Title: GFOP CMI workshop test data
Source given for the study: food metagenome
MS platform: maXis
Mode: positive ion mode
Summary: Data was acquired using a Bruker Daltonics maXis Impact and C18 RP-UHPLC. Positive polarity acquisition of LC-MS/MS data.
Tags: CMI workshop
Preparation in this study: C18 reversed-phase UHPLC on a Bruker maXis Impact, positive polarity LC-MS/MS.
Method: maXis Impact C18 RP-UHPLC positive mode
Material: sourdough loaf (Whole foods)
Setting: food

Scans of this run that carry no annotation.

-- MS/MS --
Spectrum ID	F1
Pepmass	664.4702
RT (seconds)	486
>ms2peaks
622.0288 | 33.65
664.4685 | 100.00

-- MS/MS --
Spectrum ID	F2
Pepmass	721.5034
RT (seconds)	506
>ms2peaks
721.4106 | 4.35
721.5052 | 100.00

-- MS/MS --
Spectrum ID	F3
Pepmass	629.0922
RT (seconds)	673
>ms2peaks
190.8991 | 7.68
629.0936 | 100.00

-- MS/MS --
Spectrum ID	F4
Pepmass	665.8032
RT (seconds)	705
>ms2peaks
380.2451 | 24.24
662.7800 | 41.82
663.1238 | 100.00
663.4590 | 49.71
663.7827 | 26.05

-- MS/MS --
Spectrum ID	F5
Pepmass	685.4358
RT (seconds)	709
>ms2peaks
685.2634 | 0.85
685.4353 | 100.00

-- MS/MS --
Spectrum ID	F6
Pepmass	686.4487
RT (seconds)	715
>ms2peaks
134.9979 | 5.65
423.7625 | 4.09
670.7778 | 11.99
671.1168 | 12.21
671.4462 | 5.76
686.4487 | 100.00

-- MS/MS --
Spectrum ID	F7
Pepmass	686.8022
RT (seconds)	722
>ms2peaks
438.7840 | 4.07
447.2972 | 3.15
616.4987 | 3.70
684.4410 | 3.29
686.8012 | 100.00

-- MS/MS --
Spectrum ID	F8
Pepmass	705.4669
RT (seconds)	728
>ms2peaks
90.9761 | 8.79
162.0539 | 6.76
394.2431 | 6.93
687.1293 | 6.51
690.1317 | 6.68
691.1346 | 7.02
701.8070 | 6.59
705.4619 | 100.00

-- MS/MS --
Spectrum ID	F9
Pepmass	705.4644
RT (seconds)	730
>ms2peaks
417.2415 | 4.76
423.2659 | 6.27
481.2984 | 5.27
690.1293 | 4.76
690.4707 | 6.39
705.4660 | 100.00

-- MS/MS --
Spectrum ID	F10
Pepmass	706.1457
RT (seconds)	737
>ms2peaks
135.0026 | 4.57
342.2279 | 4.14
467.3191 | 4.24
704.5058 | 12.42
706.1431 | 100.00

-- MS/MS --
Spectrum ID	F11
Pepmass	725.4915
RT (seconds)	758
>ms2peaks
158.9651 | 7.33
447.2882 | 7.52
525.3555 | 7.90
554.8867 | 8.65
685.4304 | 15.69
725.4943 | 100.00

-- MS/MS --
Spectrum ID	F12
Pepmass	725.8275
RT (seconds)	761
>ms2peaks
135.0012 | 4.50
438.2909 | 4.62
467.3100 | 4.98
685.4305 | 5.69
725.8316 | 100.00
